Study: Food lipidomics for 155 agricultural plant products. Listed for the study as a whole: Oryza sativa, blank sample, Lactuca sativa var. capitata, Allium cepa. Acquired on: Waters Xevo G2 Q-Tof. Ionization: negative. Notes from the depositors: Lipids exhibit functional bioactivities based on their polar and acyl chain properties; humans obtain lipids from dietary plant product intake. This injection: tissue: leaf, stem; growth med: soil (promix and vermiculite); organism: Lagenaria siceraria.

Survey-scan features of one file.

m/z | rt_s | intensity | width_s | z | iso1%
695.469 | 402 | 4.8e2 | 3 | - | -
534.500 | 402 | 4.7e2 | 3 | - | -
672.465 | 402 | 3.8e2 | 2 | - | -
782.682 | 402 | 2.4e2 | 2 | - | -
134.038 | 403 | 2.4e2 | 2 | - | -
956.705 | 403 | 3.1e2 | 3 | - | -
109.046 | 403 | 5.7e2 | 2 | - | -
1465.907 | 403 | 3.5e2 | 4 | - | -
1466.934 | 403 | 1.9e2 | 2 | - | -
930.693 | 404 | 3.1e2 | 2 | - | -
868.619 | 404 | 1.9e2 | 4 | - | -
939.722 | 404 | 7.3e2 | 2 | 1 | 77
1129.796 | 404 | 5.5e2 | 6 | 1 | 63
1119.780 | 404 | 2.2e2 | 3 | 1 | 59
180.840 | 404 | 6.0e2 | 4 | - | -
320.716 | 404 | 2.5e2 | 4 | - | -
756.453 | 404 | 2.4e2 | 4 | - | -
199.808 | 404 | 2.9e2 | 2 | - | -
159.979 | 404 | 2.6e2 | 3 | - | -
696.460 | 405 | 5.9e2 | 1 | - | -
219.851 | 405 | 5.4e2 | 3 | - | -
954.522 | 405 | 2.5e2 | 2 | - | -
324.715 | 405 | 2.3e2 | 2 | - | -
1146.793 | 405 | 2.0e2 | 3 | - | -
672.463 | 405 | 5.6e2 | 2 | - | -
880.672 | 405 | 5.5e2 | 3 | - | -
938.537 | 405 | 3.9e2 | 4 | 1 | 78
732.448 | 405 | 3.1e2 | 3 | - | -
754.430 | 405 | 2.4e2 | 2 | - | -
803.574 | 405 | 2.4e2 | 2 | - | -
956.721 | 405 | 2.2e2 | 3 | - | -
1086.778 | 405 | 2.1e2 | 3 | - | -
320.720 | 405 | 2.9e2 | 1 | - | -
881.682 | 406 | 3.4e2 | 6 | - | -
937.529 | 407 | 5.1e2 | 3 | - | -
106.040 | 407 | 2.0e2 | 2 | - | -
692.443 | 407 | 3.5e2 | 3 | - | -
130.043 | 407 | 2.0e2 | 5 | - | -
124.053 | 407 | 1.9e2 | 2 | - | -
101.936 | 407 | 4.7e2 | 2 | - | -
937.540 | 407 | 3.9e2 | 2 | - | -
697.477 | 407 | 2.9e2 | 2 | - | -
299.206 | 407 | 4.7e2 | 2 | - | -
142.879 | 407 | 2.3e2 | 4 | - | -
1420.946 | 408 | 2.0e2 | 2 | - | -
870.628 | 408 | 5.1e2 | 2 | - | -
199.808 | 408 | 4.6e2 | 3 | - | -
1035.805 | 408 | 2.1e2 | 1 | - | -
695.473 | 408 | 6.7e2 | 3 | - | -
322.714 | 408 | 3.8e2 | 4 | - | -
1419.938 | 408 | 3.0e2 | 2 | - | -
485.283 | 408 | 2.6e2 | 3 | - | -
144.883 | 409 | 3.0e2 | 3 | - | -
142.881 | 409 | 3.5e2 | 3 | - | -
136.054 | 409 | 2.8e2 | 4 | - | -
694.459 | 409 | 3.1e2 | 6 | - | -
1442.943 | 409 | 2.0e2 | 2 | - | -
107.023 | 410 | 2.7e2 | 1 | - | -
299.202 | 410 | 4.6e2 | 3 | - | -
697.491 | 410 | 3.4e2 | 3 | - | -
939.540 | 410 | 3.1e2 | 1 | - | -
159.976 | 410 | 3.3e2 | 2 | - | -
856.678 | 410 | 1.9e2 | 4 | - | -
534.497 | 410 | 4.7e2 | 4 | - | -
134.037 | 410 | 2.3e2 | 1 | - | -
842.584 | 410 | 1.9e2 | 3 | - | -
197.807 | 411 | 6.8e2 | 4 | - | -
1035.788 | 411 | 6.0e2 | 4 | - | -
148.053 | 411 | 2.6e2 | 4 | - | -
756.449 | 411 | 2.0e2 | 1 | - | -
693.455 | 411 | 6.6e2 | 4 | - | -
691.436 | 411 | 5.6e2 | 1 | - | -
938.548 | 411 | 4.0e2 | 4 | - | -
123.057 | 411 | 3.2e2 | 3 | - | -
219.850 | 412 | 3.9e2 | 5 | - | -
225.797 | 412 | 2.2e2 | 2 | - | -
162.842 | 412 | 3.3e2 | 1 | - | -
134.897 | 412 | 2.2e2 | 1 | - | -
136.054 | 412 | 2.7e2 | 1 | - | -
695.464 | 412 | 6.8e2 | 3 | - | -
692.441 | 412 | 3.3e2 | 2 | - | -
146.969 | 412 | 2.0e2 | 2 | - | -
1443.928 | 413 | 5.1e2 | 3 | - | -
485.294 | 413 | 2.2e2 | 3 | - | -
481.503 | 413 | 2.1e2 | 4 | - | -
856.686 | 413 | 2.4e2 | 3 | - | -
133.042 | 413 | 2.0e2 | 1 | - | -
299.200 | 414 | 4.5e2 | 2 | - | -
320.718 | 414 | 2.7e2 | 1 | - | -
137.037 | 414 | 2.4e2 | 11 | - | -
123.057 | 414 | 4.0e2 | 2 | - | -
121.044 | 414 | 3.0e2 | 4 | - | -
732.451 | 414 | 2.5e2 | 3 | - | -
139.008 | 414 | 2.4e2 | 2 | - | -
559.516 | 414 | 2.2e2 | 2 | - | -
763.608 | 414 | 2.2e2 | 3 | - | -
144.882 | 414 | 4.5e2 | 3 | - | -
939.536 | 414 | 2.9e2 | 4 | - | -
1035.795 | 414 | 2.8e2 | 1 | - | -
219.843 | 415 | 3.6e2 | 2 | - | -
868.613 | 415 | 3.5e2 | 3 | - | -
672.469 | 415 | 3.2e2 | 4 | - | -
257.822 | 415 | 2.2e2 | 2 | - | -
1061.773 | 415 | 4.1e2 | 2 | - | -
1444.938 | 416 | 6.0e2 | 1 | - | -
200.862 | 416 | 2.4e2 | 2 | - | -
672.484 | 416 | 2.4e2 | 3 | - | -
863.616 | 416 | 7.0e2 | 2 | - | -
533.499 | 416 | 6.2e2 | 2 | - | -
299.205 | 416 | 5.9e2 | 2 | - | -
221.843 | 416 | 2.9e2 | 6 | - | -
696.467 | 416 | 2.6e2 | 3 | - | -
124.052 | 416 | 2.4e2 | 2 | - | -
1448.971 | 416 | 2.1e2 | 5 | - | -
691.427 | 416 | 3.4e2 | 4 | 1 | 47
148.051 | 416 | 3.3e2 | 1 | - | -
123.061 | 417 | 2.0e2 | 1 | - | -
863.627 | 417 | 6.3e2 | 4 | - | -
121.044 | 417 | 2.5e2 | 2 | - | -
101.934 | 417 | 2.4e2 | 4 | - | -
320.719 | 417 | 3.4e2 | 6 | - | -
952.512 | 417 | 2.0e2 | 3 | - | -
695.469 | 418 | 5.9e2 | 5 | - | -
320.715 | 418 | 3.2e2 | 2 | - | -
134.036 | 418 | 2.7e2 | 2 | - | -
842.591 | 418 | 2.5e2 | 3 | - | -
754.447 | 418 | 2.6e2 | 2 | - | -
322.720 | 418 | 1.9e2 | 3 | - | -
219.848 | 419 | 3.8e2 | 2 | - | -
148.049 | 419 | 2.2e2 | 2 | - | -
120.058 | 419 | 1.9e2 | 2 | - | -
756.455 | 419 | 2.7e2 | 2 | - | -
1419.940 | 420 | 4.1e2 | 2 | - | -
938.546 | 420 | 3.6e2 | 2 | - | -
123.058 | 420 | 2.6e2 | 2 | - | -
148.051 | 420 | 2.6e2 | 2 | - | -
160.846 | 420 | 2.3e2 | 2 | - | -
182.839 | 420 | 1.9e2 | 2 | - | -
106.042 | 420 | 3.1e2 | 2 | - | -
967.691 | 420 | 2.3e2 | 2 | - | -
692.445 | 421 | 2.3e2 | 3 | - | -
982.617 | 421 | 2.0e2 | 2 | 1 | 65
255.822 | 421 | 3.5e2 | 2 | - | -
697.484 | 421 | 3.5e2 | 6 | - | -
1421.941 | 421 | 3.1e2 | 2 | - | -
121.044 | 421 | 1.9e2 | 2 | - | -
226.902 | 421 | 2.0e2 | 2 | - | -
954.530 | 421 | 2.8e2 | 2 | - | -
694.451 | 422 | 3.1e2 | 4 | - | -
673.481 | 422 | 2.0e2 | 2 | - | -
937.542 | 422 | 4.2e2 | 2 | - | -
322.718 | 422 | 3.7e2 | 3 | - | -
122.038 | 422 | 2.6e2 | 2 | - | -
221.844 | 422 | 2.2e2 | 2 | - | -
691.441 | 423 | 6.1e2 | 8 | - | -
696.466 | 423 | 3.5e2 | 3 | - | -
577.553 | 423 | 3.7e2 | 4 | - | -
826.585 | 423 | 1.9e2 | 2 | - | -
937.522 | 423 | 4.7e2 | 3 | - | -
533.492 | 423 | 2.9e2 | 2 | - | -
107.026 | 423 | 5.0e2 | 2 | - | -
795.639 | 423 | 2.6e2 | 3 | - | -
485.288 | 423 | 2.0e2 | 2 | - | -
139.007 | 424 | 4.0e2 | 2 | - | -
1448.971 | 424 | 3.5e2 | 4 | - | -
697.474 | 424 | 3.1e2 | 3 | 1 | 40
1419.911 | 424 | 2.3e2 | 2 | - | -
1446.957 | 424 | 5.8e2 | 7 | - | -
754.431 | 424 | 3.4e2 | 2 | - | -
136.053 | 424 | 2.3e2 | 4 | - | -
106.038 | 424 | 2.0e2 | 3 | - | -
1446.937 | 424 | 5.9e2 | 6 | - | -
199.806 | 424 | 5.2e2 | 12 | - | -
187.943 | 424 | 2.6e2 | 3 | - | -
842.584 | 424 | 2.5e2 | 2 | - | -
938.526 | 425 | 3.8e2 | 2 | - | -
636.522 | 425 | 3.7e2 | 2 | - | -
219.848 | 425 | 3.5e2 | 3 | - | -
134.896 | 425 | 2.7e2 | 2 | - | -
755.427 | 425 | 2.3e2 | 3 | - | -
142.886 | 425 | 2.1e2 | 2 | - | -
1422.935 | 425 | 2.8e2 | 1 | - | -
115.920 | 425 | 2.4e2 | 2 | - | -
107.024 | 425 | 2.3e2 | 7 | - | -
121.039 | 425 | 2.3e2 | 2 | - | -
695.480 | 426 | 4.3e2 | 4 | - | -
1027.764 | 426 | 2.8e2 | 2 | - | -
1450.974 | 426 | 2.6e2 | 1 | - | -
1420.951 | 426 | 2.1e2 | 1 | - | -
107.032 | 426 | 2.0e2 | 3 | - | -
1037.790 | 426 | 4.9e2 | 4 | - | -
868.604 | 426 | 3.0e2 | 3 | - | -
101.932 | 426 | 2.6e2 | 3 | - | -
937.539 | 426 | 4.7e2 | 3 | - | -
322.716 | 426 | 3.7e2 | 2 | - | -
692.434 | 427 | 3.9e2 | 6 | - | -
157.055 | 427 | 2.9e2 | 1 | - | -
1038.810 | 427 | 2.6e2 | 3 | - | -
257.822 | 427 | 3.3e2 | 2 | - | -
697.481 | 428 | 4.0e2 | 5 | - | -
1421.934 | 428 | 4.0e2 | 2 | - | -
320.718 | 428 | 2.8e2 | 4 | - | -
1038.790 | 428 | 2.4e2 | 4 | - | -
802.565 | 428 | 2.1e2 | 3 | - | -
951.521 | 428 | 2.1e2 | 2 | - | -
693.457 | 428 | 7.2e2 | 5 | - | -
1449.968 | 428 | 3.9e2 | 3 | - | -
939.554 | 428 | 2.8e2 | 1 | - | -
915.735 | 428 | 2.7e2 | 2 | - | -
142.883 | 428 | 2.7e2 | 12 | - | -
732.452 | 428 | 2.7e2 | 3 | - | -
937.527 | 428 | 6.2e2 | 2 | - | -
681.548 | 428 | 5.3e2 | 2 | - | -
124.050 | 428 | 2.2e2 | 2 | - | -
195.811 | 429 | 7.2e2 | 3 | - | -
219.849 | 429 | 6.5e2 | 2 | - | -
324.713 | 429 | 2.5e2 | 2 | - | -
130.042 | 429 | 2.3e2 | 2 | - | -
101.935 | 429 | 2.2e2 | 2 | - | -
1448.968 | 429 | 7.5e2 | 8 | - | -
952.514 | 429 | 2.3e2 | 5 | - | -
883.665 | 429 | 6.2e2 | 2 | - | -
199.809 | 429 | 5.8e2 | 2 | - | -
133.040 | 430 | 2.7e2 | 1 | - | -
148.053 | 430 | 2.7e2 | 3 | - | -
119.025 | 430 | 2.0e2 | 2 | - | -
694.458 | 430 | 5.7e2 | 2 | - | -
695.475 | 430 | 5.6e2 | 2 | - | -
672.466 | 430 | 3.2e2 | 2 | - | -
967.730 | 430 | 2.4e2 | 2 | - | -
159.978 | 430 | 2.3e2 | 3 | - | -
696.462 | 430 | 2.2e2 | 3 | - | -
796.621 | 430 | 2.0e2 | 2 | - | -
795.639 | 430 | 3.8e2 | 2 | - | -
134.037 | 430 | 2.9e2 | 5 | - | -
870.619 | 430 | 2.9e2 | 1 | - | -
755.444 | 430 | 1.9e2 | 2 | - | -
561.524 | 431 | 7.1e2 | 4 | - | -
680.548 | 431 | 4.0e2 | 3 | - | -
697.475 | 431 | 4.2e2 | 2 | 1 | 46
672.481 | 431 | 2.7e2 | 2 | - | -
882.694 | 431 | 1.9e2 | 1 | - | -
1443.891 | 431 | 1.9e2 | 2 | - | -
146.968 | 432 | 1.9e2 | 1 | - | -
1157.820 | 432 | 2.2e2 | 2 | - | -
951.513 | 432 | 3.5e2 | 3 | - | -
124.055 | 432 | 2.9e2 | 3 | - | -
106.039 | 432 | 2.0e2 | 4 | - | -
1449.976 | 432 | 5.0e2 | 4 | - | -
123.054 | 432 | 2.7e2 | 2 | - | -
106.043 | 432 | 2.6e2 | 2 | - | -
115.920 | 432 | 2.0e2 | 2 | - | -
791.417 | 433 | 5.1e2 | 2 | - | -
162.842 | 433 | 4.0e2 | 1 | - | -
1421.930 | 433 | 1.9e2 | 2 | - | -
324.715 | 433 | 1.9e2 | 5 | - | -
180.841 | 433 | 7.0e2 | 14 | - | -
756.457 | 433 | 4.5e2 | 2 | - | -
938.549 | 433 | 3.4e2 | 2 | - | -
1061.820 | 433 | 2.4e2 | 2 | - | -
320.719 | 433 | 2.4e2 | 4 | - | -
137.033 | 433 | 2.7e2 | 2 | - | -
1444.917 | 433 | 2.4e2 | 3 | - | -
871.631 | 433 | 2.2e2 | 3 | - | -
219.844 | 433 | 5.0e2 | 2 | - | -
1445.959 | 434 | 4.0e2 | 2 | - | -
261.893 | 434 | 1.9e2 | 4 | - | -
199.805 | 434 | 6.1e2 | 5 | - | -
1443.937 | 434 | 2.2e2 | 4 | - | -
939.547 | 434 | 2.2e2 | 2 | - | -
139.006 | 434 | 2.2e2 | 3 | - | -
110.039 | 434 | 1.9e2 | 2 | - | -
322.719 | 434 | 2.8e2 | 3 | - | -
1449.954 | 434 | 2.2e2 | 2 | - | -
300.209 | 434 | 2.0e2 | 2 | - | -
698.482 | 434 | 1.9e2 | 2 | - | -
694.447 | 434 | 2.7e2 | 2 | - | -
732.432 | 434 | 2.6e2 | 2 | - | -
1064.819 | 434 | 2.0e2 | 2 | - | -
255.821 | 434 | 2.0e2 | 2 | - | -
695.469 | 435 | 6.2e2 | 5 | - | -
896.719 | 435 | 3.9e2 | 4 | - | -
818.588 | 435 | 3.7e2 | 2 | 1 | 53
692.436 | 435 | 2.2e2 | 2 | - | -
127.053 | 435 | 3.6e2 | 1 | - | -
955.527 | 435 | 2.0e2 | 2 | - | -
672.472 | 435 | 4.7e2 | 5 | - | -
868.599 | 435 | 3.1e2 | 3 | - | -
136.052 | 435 | 1.9e2 | 4 | - | -
320.718 | 435 | 2.7e2 | 1 | - | -
1446.919 | 435 | 2.6e2 | 2 | - | -
561.529 | 436 | 4.7e2 | 6 | - | -
101.937 | 436 | 2.0e2 | 2 | - | -
562.519 | 436 | 2.5e2 | 3 | - | -
121.041 | 436 | 2.4e2 | 2 | - | -
692.444 | 436 | 2.1e2 | 3 | - | -
138.021 | 436 | 2.0e2 | 2 | - | -
1445.951 | 436 | 4.3e2 | 2 | - | -
939.548 | 436 | 3.4e2 | 3 | - | -
142.882 | 436 | 2.1e2 | 3 | - | -
136.048 | 436 | 2.1e2 | 3 | - | -
937.544 | 437 | 6.1e2 | 3 | - | -
148.050 | 437 | 2.8e2 | 1 | - | -
897.704 | 437 | 2.0e2 | 3 | - | -
756.434 | 437 | 6.6e2 | 2 | - | -
299.203 | 438 | 6.7e2 | 4 | - | -
180.844 | 438 | 6.3e2 | 3 | - | -
671.460 | 438 | 7.0e2 | 2 | - | -
101.934 | 438 | 2.9e2 | 2 | - | -
1448.971 | 438 | 4.0e2 | 4 | - | -
320.714 | 438 | 3.1e2 | 2 | - | -
871.624 | 438 | 2.2e2 | 3 | - | -
697.479 | 438 | 3.4e2 | 3 | - | -
130.042 | 438 | 2.9e2 | 3 | - | -
758.463 | 438 | 2.4e2 | 3 | - | -
696.466 | 438 | 2.1e2 | 2 | - | -
938.541 | 439 | 4.6e2 | 3 | - | -
754.421 | 439 | 2.6e2 | 4 | - | -
159.981 | 439 | 2.1e2 | 2 | - | -
300.208 | 439 | 2.1e2 | 1 | - | -
941.753 | 439 | 2.5e2 | 3 | - | -
322.715 | 439 | 3.9e2 | 4 | - | -
951.521 | 439 | 2.4e2 | 3 | - | -
124.057 | 439 | 2.1e2 | 2 | - | -
691.438 | 439 | 4.7e2 | 2 | - | -
697.488 | 439 | 3.7e2 | 2 | - | -
1450.974 | 439 | 2.2e2 | 3 | - | -
1446.940 | 440 | 3.2e2 | 3 | - | -
952.522 | 440 | 2.6e2 | 3 | - | -
142.886 | 440 | 2.4e2 | 3 | - | -
693.447 | 440 | 7.6e2 | 4 | - | -
756.446 | 440 | 4.0e2 | 2 | - | -
106.039 | 440 | 4.0e2 | 2 | - | -
937.521 | 440 | 3.8e2 | 3 | - | -
673.483 | 440 | 2.4e2 | 3 | - | -
123.055 | 440 | 2.2e2 | 2 | - | -
754.434 | 441 | 3.6e2 | 2 | - | -
134.896 | 441 | 2.1e2 | 2 | - | -
219.846 | 441 | 5.0e2 | 6 | - | -
562.530 | 441 | 2.9e2 | 1 | - | -
952.505 | 441 | 2.3e2 | 3 | - | -
299.199 | 441 | 4.6e2 | 3 | - | -
101.934 | 441 | 2.8e2 | 2 | - | -
1446.960 | 441 | 2.3e2 | 6 | - | -
1450.994 | 441 | 4.6e2 | 1 | - | -
672.468 | 441 | 3.9e2 | 3 | - | -
146.969 | 441 | 2.6e2 | 2 | - | -
868.607 | 442 | 2.8e2 | 3 | - | -
243.898 | 442 | 7.4e2 | 1 | - | -
1445.955 | 442 | 4.1e2 | 3 | - | -
144.883 | 442 | 4.0e2 | 7 | - | -
937.539 | 442 | 5.9e2 | 7 | - | -
383.323 | 442 | 2.8e2 | 2 | - | -
144.924 | 442 | 2.8e2 | 2 | - | -
696.486 | 442 | 2.0e2 | 3 | - | -
142.886 | 443 | 2.8e2 | 2 | - | -
732.452 | 443 | 2.1e2 | 2 | - | -
694.460 | 443 | 4.6e2 | 6 | - | -
144.880 | 443 | 3.7e2 | 4 | - | -
1449.984 | 443 | 3.4e2 | 2 | - | -
110.042 | 443 | 2.4e2 | 2 | - | -
199.804 | 443 | 4.3e2 | 5 | - | -
182.839 | 443 | 2.6e2 | 2 | - | -
121.041 | 443 | 2.1e2 | 5 | - | -
299.201 | 444 | 4.0e2 | 2 | - | -
732.442 | 444 | 2.6e2 | 3 | - | -
692.431 | 444 | 2.1e2 | 4 | - | -
123.055 | 444 | 2.8e2 | 2 | - | -
1423.939 | 444 | 2.1e2 | 7 | - | -
139.008 | 444 | 2.1e2 | 3 | - | -
938.553 | 444 | 3.9e2 | 2 | - | -
159.976 | 444 | 2.4e2 | 3 | - | -
187.943 | 445 | 3.5e2 | 1 | - | -
694.449 | 445 | 3.8e2 | 2 | - | -
937.523 | 445 | 3.8e2 | 2 | - | -
561.525 | 445 | 3.2e2 | 3 | - | -
142.883 | 445 | 2.9e2 | 6 | - | -
219.849 | 446 | 2.7e2 | 3 | - | -
1449.968 | 446 | 4.5e2 | 2 | - | -
754.429 | 446 | 2.6e2 | 2 | - | -
727.420 | 446 | 2.4e2 | 2 | - | -
1447.985 | 446 | 3.2e2 | 2 | 1 | 91
939.539 | 446 | 2.6e2 | 4 | - | -
106.043 | 447 | 3.3e2 | 3 | - | -
756.446 | 447 | 2.8e2 | 3 | - | -
148.057 | 447 | 2.5e2 | 3 | - | -
199.807 | 447 | 5.8e2 | 4 | - | -
255.825 | 447 | 3.2e2 | 4 | - | -
1443.926 | 447 | 2.8e2 | 2 | - | -
1450.969 | 447 | 3.7e2 | 2 | - | -
910.739 | 447 | 2.1e2 | 4 | - | -
124.050 | 447 | 3.3e2 | 1 | - | -
697.484 | 447 | 2.4e2 | 2 | - | -
160.844 | 447 | 2.3e2 | 3 | - | -
1445.938 | 447 | 2.0e2 | 3 | - | -
136.049 | 448 | 2.5e2 | 4 | - | -
507.513 | 448 | 2.3e2 | 2 | - | -
672.474 | 448 | 5.4e2 | 2 | - | -
1449.992 | 448 | 3.0e2 | 4 | - | -
734.472 | 448 | 3.4e2 | 3 | - | -
